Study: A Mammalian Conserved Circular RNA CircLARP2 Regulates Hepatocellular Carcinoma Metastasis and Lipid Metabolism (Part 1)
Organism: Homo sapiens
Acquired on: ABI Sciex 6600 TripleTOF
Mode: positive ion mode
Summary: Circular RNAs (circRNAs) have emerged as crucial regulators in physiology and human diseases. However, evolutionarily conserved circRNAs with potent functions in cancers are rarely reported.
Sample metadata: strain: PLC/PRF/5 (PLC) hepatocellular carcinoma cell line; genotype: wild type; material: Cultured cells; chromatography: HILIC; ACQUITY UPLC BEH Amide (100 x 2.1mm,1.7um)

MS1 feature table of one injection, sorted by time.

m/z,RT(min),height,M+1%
361.170,5.69,4.8e3,-
122.032,5.69,3.6e3,-
188.174,5.69,3.2e3,-
268.014,5.69,2.4e3,-
120.003,5.70,1.4e4,-
303.064,5.70,9.7e3,-
327.053,5.70,9.0e3,-
317.082,5.70,7.7e3,-
458.118,5.70,6.6e3,-
387.069,5.70,5.8e3,-
202.063,5.70,3.6e3,-
834.146,5.70,2.9e3,-
411.028,5.70,2.9e3,-
506.297,5.70,2.4e3,-
334.190,5.70,2.4e3,-
203.137,5.71,9.3e3,-
444.101,5.71,6.5e3,-
85.027,5.71,5.5e3,-
101.033,5.71,4.8e3,-
599.153,5.71,4.3e3,-
669.148,5.71,4.0e3,-
585.140,5.71,3.4e3,-
161.616,5.72,1.3e4,-
486.236,5.72,7.3e3,-
786.149,5.72,2.6e3,-
103.038,5.73,2.1e4,7
447.111,5.73,1.4e4,-
102.090,5.73,1.3e4,-
170.115,5.73,8.8e3,12
869.225,5.73,5.8e3,54
607.209,5.73,4.1e3,-
60.079,5.73,4.1e3,-
279.046,5.73,3.4e3,-
810.188,5.73,2.8e3,37
693.110,5.73,2.8e3,-
440.087,5.73,2.7e3,-
581.130,5.73,2.6e3,-
263.072,5.74,1.5e4,14
325.132,5.74,1.2e4,-
466.176,5.74,1.1e4,-
327.049,5.74,6.8e3,-
729.190,5.74,6.6e3,22
640.126,5.74,3.8e3,42
750.163,5.74,3.4e3,-
201.070,5.74,2.6e3,-
334.138,5.75,1.7e4,-
462.080,5.75,9.8e3,21
180.001,5.75,9.1e3,-
476.131,5.75,7.3e3,-
603.123,5.75,4.0e3,38
430.177,5.75,3.4e3,-
432.165,5.75,3.3e3,-
255.097,5.75,3.2e3,-
651.122,5.75,3.1e3,-
403.224,5.75,2.7e3,-
389.248,5.75,2.3e3,-
142.046,5.76,2.1e4,-
321.043,5.76,7.9e3,-
468.088,5.76,6.8e3,-
356.120,5.76,6.4e3,-
166.085,5.76,6.4e3,-
299.168,5.76,5.9e3,-
609.127,5.76,3.4e3,-
341.110,5.76,2.5e3,-
286.987,5.76,2.3e3,-
317.110,5.77,1.3e4,22
339.090,5.77,4.6e3,-
737.186,5.77,3.8e3,60
387.073,5.77,3.5e3,-
433.125,5.77,3.4e3,-
448.115,5.77,3.3e3,-
642.185,5.77,3.1e3,-
502.109,5.77,2.8e3,-
589.147,5.77,2.4e3,-
378.100,5.77,2.4e3,-
455.105,5.79,2.0e4,22
84.044,5.79,1.1e4,-
596.147,5.79,8.3e3,61
663.338,5.79,8.1e3,-
501.148,5.79,8.0e3,-
375.234,5.79,5.5e3,-
685.321,5.79,4.7e3,32
360.057,5.79,4.2e3,-
152.069,5.79,4.0e3,-
605.144,5.79,3.4e3,-
123.055,5.79,3.2e3,-
330.138,5.79,3.2e3,-
382.037,5.79,2.9e3,-
330.044,5.79,2.8e3,-
182.058,5.79,2.7e3,-
455.109,5.80,2.0e4,23
464.105,5.80,9.4e3,-
510.148,5.80,6.5e3,-
360.109,5.80,6.0e3,17
369.109,5.80,4.8e3,-
407.163,5.80,4.3e3,-
456.107,5.80,3.6e3,-
471.082,5.80,3.4e3,32
189.002,5.80,2.8e3,-
279.103,5.80,2.7e3,-
173.028,5.81,2.3e4,-
151.047,5.81,1.7e4,10
213.062,5.81,8.0e3,14
303.168,5.81,2.4e3,-
219.070,5.82,1.9e4,11
432.057,5.82,1.6e4,-
314.066,5.82,1.5e4,-
573.099,5.82,1.5e4,20
306.992,5.82,7.7e3,-
714.136,5.82,5.7e3,32
582.096,5.82,5.6e3,-
441.058,5.82,5.5e3,-
323.071,5.82,4.7e3,-
98.983,5.82,4.6e3,-
322.967,5.82,3.8e3,-
217.118,5.82,3.7e3,-
559.047,5.82,3.4e3,-
591.097,5.82,2.7e3,-
664.336,5.82,2.5e3,-
128.670,5.82,2.4e3,-
589.073,5.82,2.3e3,-
151.046,5.83,1.6e4,11
920.477,5.83,1.2e4,45
112.075,5.83,8.5e3,-
641.355,5.83,5.8e3,45
476.228,5.83,5.6e3,36
349.078,5.83,5.2e3,23
345.137,5.83,3.1e3,-
898.496,5.85,1.7e4,46
185.102,5.85,9.4e3,-
187.107,5.85,7.5e3,-
70.065,5.85,6.3e3,-
460.742,5.85,6.2e3,45
307.098,5.85,4.8e3,-
471.735,5.85,4.8e3,-
942.457,5.85,4.0e3,52
261.040,5.85,3.4e3,-
165.035,5.85,2.9e3,-
985.523,5.85,2.9e3,-
483.224,5.85,2.4e3,-
76.039,5.86,2.0e4,-
402.081,5.86,8.6e3,16
246.107,5.86,3.5e3,-
261.044,5.86,3.3e3,-
250.092,5.86,3.0e3,-
543.122,5.86,3.0e3,-
358.054,5.86,2.8e3,-
359.188,5.86,2.6e3,-
138.066,5.87,8.1e3,-
288.201,5.87,6.8e3,18
116.070,5.87,6.4e3,-
274.090,5.87,5.6e3,-
336.064,5.87,4.4e3,-
776.414,5.87,3.9e3,-
182.081,5.87,2.5e3,-
195.975,5.87,2.3e3,-
157.060,5.89,1.7e4,-
399.142,5.89,1.6e4,20
355.152,5.89,3.9e3,-
487.176,5.89,3.3e3,-
72.044,5.89,3.2e3,-
110.070,5.90,1.2e4,-
305.104,5.90,8.7e3,22
256.093,5.90,8.5e3,14
327.087,5.90,8.0e3,-
240.096,5.90,7.3e3,-
396.182,5.90,6.3e3,-
111.054,5.90,5.6e3,-
468.126,5.90,5.3e3,-
299.097,5.90,5.0e3,-
609.167,5.90,4.7e3,24
206.055,5.90,4.3e3,-
374.201,5.90,3.2e3,-
130.086,5.90,2.6e3,-
347.095,5.90,2.3e3,-
231.144,5.91,9.2e3,-
436.229,5.91,5.7e3,27
160.107,5.91,4.5e3,-
257.125,5.91,4.5e3,-
601.790,5.91,4.1e3,-
435.232,5.91,3.9e3,-
164.091,5.91,3.5e3,-
272.124,5.93,3.9e3,-
241.115,5.93,3.6e3,-
176.090,5.93,3.4e3,-
685.279,5.93,2.8e3,43
1054.568,5.94,1.8e4,21
1054.320,5.94,1.7e4,88
1048.568,5.94,1.3e4,166
471.202,5.94,9.9e3,-
1055.070,5.94,9.6e3,-
1060.066,5.94,8.6e3,64
1054.066,5.94,7.9e3,-
1059.806,5.94,7.1e3,115
844.061,5.94,3.7e3,-
843.656,5.94,3.7e3,-
1065.307,5.94,3.6e3,110
200.102,5.94,3.6e3,-
403.227,5.94,3.3e3,-
839.661,5.94,3.1e3,-
260.196,5.94,3.1e3,-
839.258,5.94,3.1e3,-
844.262,5.94,3.0e3,-
369.214,5.94,2.7e3,-
1058.811,5.94,2.6e3,-
1066.068,5.94,2.5e3,-
839.857,5.94,2.5e3,-
158.080,5.94,2.3e3,-
449.221,5.94,2.3e3,-
244.094,5.96,1.1e4,-
239.112,5.96,8.7e3,-
227.138,5.96,4.8e3,-
266.073,5.96,4.7e3,-
255.086,5.96,4.4e3,-
1065.554,5.96,4.2e3,-
72.080,5.96,4.0e3,-
843.862,5.96,2.7e3,-
345.221,5.96,2.7e3,-
204.121,5.97,4.3e3,-
316.219,5.97,4.3e3,-
811.383,5.97,2.3e3,-
86.059,5.98,1.6e4,-
467.222,5.98,3.4e3,24
274.186,5.99,1.3e4,-
385.252,5.99,7.0e3,21
69.033,5.99,6.6e3,-
68.050,5.99,2.5e3,-
173.091,6.01,8.6e3,9
220.100,6.02,3.0e3,-
581.284,6.02,2.3e3,59
258.109,6.03,1.6e4,13
280.091,6.03,1.1e4,-
296.066,6.03,8.2e3,-
428.200,6.03,5.7e3,23
450.185,6.03,4.6e3,31
329.180,6.03,4.3e3,-
375.232,6.03,4.2e3,-
225.990,6.03,3.3e3,-
466.157,6.03,2.9e3,-
813.039,6.03,2.6e3,123
188.034,6.05,1.9e4,7
166.052,6.05,1.2e4,-
149.025,6.05,4.8e3,-
389.211,6.05,4.6e3,-
132.101,6.05,4.4e3,-
446.267,6.05,4.4e3,31
204.006,6.05,3.5e3,-
397.161,6.05,2.7e3,-
305.108,6.06,5.6e3,-
169.057,6.07,3.8e3,-
210.016,6.07,3.5e3,-
60.081,6.08,6.1e3,-
145.670,6.09,1.1e4,11
128.952,6.09,2.8e3,-
147.076,6.10,3.4e3,-
338.341,6.10,2.7e3,-
130.049,6.11,8.9e3,-
291.052,6.12,3.9e3,-
442.175,6.12,3.2e3,-
109.025,6.12,3.1e3,-
432.090,6.12,2.8e3,-
191.040,6.12,2.7e3,-
227.098,6.13,3.7e3,-
416.161,6.13,3.4e3,-
151.047,6.13,2.8e3,-
365.102,6.14,2.0e4,-
381.077,6.14,1.5e4,-
212.098,6.14,4.6e3,-
228.073,6.14,4.2e3,-
243.071,6.14,2.7e3,-
257.127,6.14,2.6e3,-
123.054,6.14,2.3e3,-
345.042,6.14,2.3e3,-
301.083,6.15,1.8e4,-
192.073,6.15,9.0e3,-
385.217,6.15,7.4e3,17
247.166,6.15,6.7e3,15
150.012,6.15,3.8e3,-
317.054,6.15,3.3e3,-
550.770,6.15,3.0e3,-
355.156,6.15,2.5e3,-
171.090,6.16,2.3e4,-
217.153,6.16,2.3e4,15
467.134,6.16,2.1e4,22
118.085,6.16,1.5e4,7
101.059,6.16,1.1e4,-
1078.542,6.16,8.3e3,63
106.048,6.16,6.5e3,-
323.062,6.16,6.1e3,-
188.175,6.16,5.8e3,-
100.076,6.16,5.4e3,-
190.117,6.16,3.6e3,-
109.075,6.16,3.2e3,-
799.429,6.18,9.7e3,-
150.055,6.18,8.9e3,-
156.101,6.18,5.5e3,-
821.406,6.18,5.1e3,47
1056.564,6.18,4.7e3,67
297.069,6.19,2.1e4,-
542.255,6.19,4.0e3,-
421.134,6.20,6.4e3,-
198.974,6.20,6.3e3,-
713.178,6.20,5.5e3,-
678.235,6.20,4.4e3,-
859.246,6.20,3.2e3,-
159.642,6.20,2.8e3,-
226.079,6.20,2.5e3,-
417.236,6.21,1.4e4,-
798.304,6.21,3.1e3,-
889.171,6.21,2.9e3,-
86.095,6.22,1.7e4,-
226.083,6.22,6.1e3,-
441.168,6.22,3.5e3,-
513.610,6.23,7.8e3,-
272.124,6.23,6.9e3,-
1067.366,6.23,4.0e3,-
791.820,6.23,3.7e3,-
673.723,6.23,3.4e3,-
403.216,6.23,2.9e3,-
356.074,6.23,2.9e3,-
1064.323,6.23,2.6e3,-
1052.398,6.24,1.9e4,42
297.066,6.24,1.3e4,-
573.139,6.24,9.3e3,17
794.789,6.24,7.5e3,-
1029.410,6.24,6.2e3,-
535.518,6.24,5.8e3,-
124.997,6.24,4.1e3,-
258.895,6.24,3.0e3,-
922.840,6.24,2.4e3,-
537.698,6.25,1.4e4,-
435.201,6.25,3.7e3,-
654.749,6.25,2.8e3,-
522.215,6.25,2.4e3,-
274.093,6.26,1.0e4,-
611.179,6.26,4.4e3,-
189.121,6.26,3.2e3,-
240.097,6.27,5.0e3,-
563.191,6.27,4.2e3,-
205.043,6.27,3.4e3,-
785.240,6.27,2.5e3,-
284.103,6.28,1.6e4,-
807.215,6.28,1.2e4,28
550.115,6.28,1.0e4,31
274.088,6.28,9.2e3,-
829.204,6.28,9.1e3,29
523.191,6.28,8.2e3,-
251.054,6.28,6.4e3,-
1086.297,6.28,5.3e3,-
572.097,6.28,5.2e3,-
545.180,6.28,4.8e3,-
1107.614,6.28,4.0e3,-
868.270,6.28,2.9e3,-
456.073,6.28,2.8e3,-
845.166,6.28,2.6e3,-
204.124,6.28,2.4e3,-
528.136,6.29,1.3e4,20
313.103,6.29,1.2e4,-
362.086,6.29,1.1e4,-
162.111,6.29,1.0e4,-
278.107,6.29,7.9e3,-
332.096,6.29,7.6e3,-
146.026,6.29,4.7e3,-
522.193,6.29,2.3e3,-
287.008,6.30,6.4e3,-
278.102,6.30,6.0e3,-
429.243,6.30,4.9e3,-
386.201,6.30,2.7e3,-
634.164,6.30,2.6e3,-
714.237,6.30,2.6e3,-
295.149,6.30,2.3e3,-
333.102,6.32,1.7e4,24
293.017,6.32,9.0e3,-
809.401,6.32,6.4e3,92
227.043,6.32,4.8e3,-
612.188,6.32,4.6e3,-
810.078,6.32,4.1e3,130
646.333,6.32,3.8e3,-
301.082,6.32,2.7e3,-
299.070,6.32,2.6e3,-
182.081,6.33,7.5e3,-
279.225,6.33,5.9e3,-
211.144,6.33,4.9e3,-
284.079,6.33,4.8e3,-
459.279,6.33,4.4e3,-
355.154,6.33,3.9e3,-
225.034,6.33,3.8e3,-
302.204,6.33,3.1e3,-
247.167,6.33,2.8e3,-
285.155,6.34,2.1e4,16
375.196,6.34,1.1e4,-
244.127,6.34,8.9e3,16
824.394,6.34,8.3e3,-
802.070,6.34,6.5e3,177
477.167,6.34,5.6e3,-
658.350,6.34,5.2e3,72
236.991,6.34,5.2e3,-
385.126,6.34,5.1e3,28
288.227,6.34,3.9e3,-
265.109,6.34,3.1e3,-
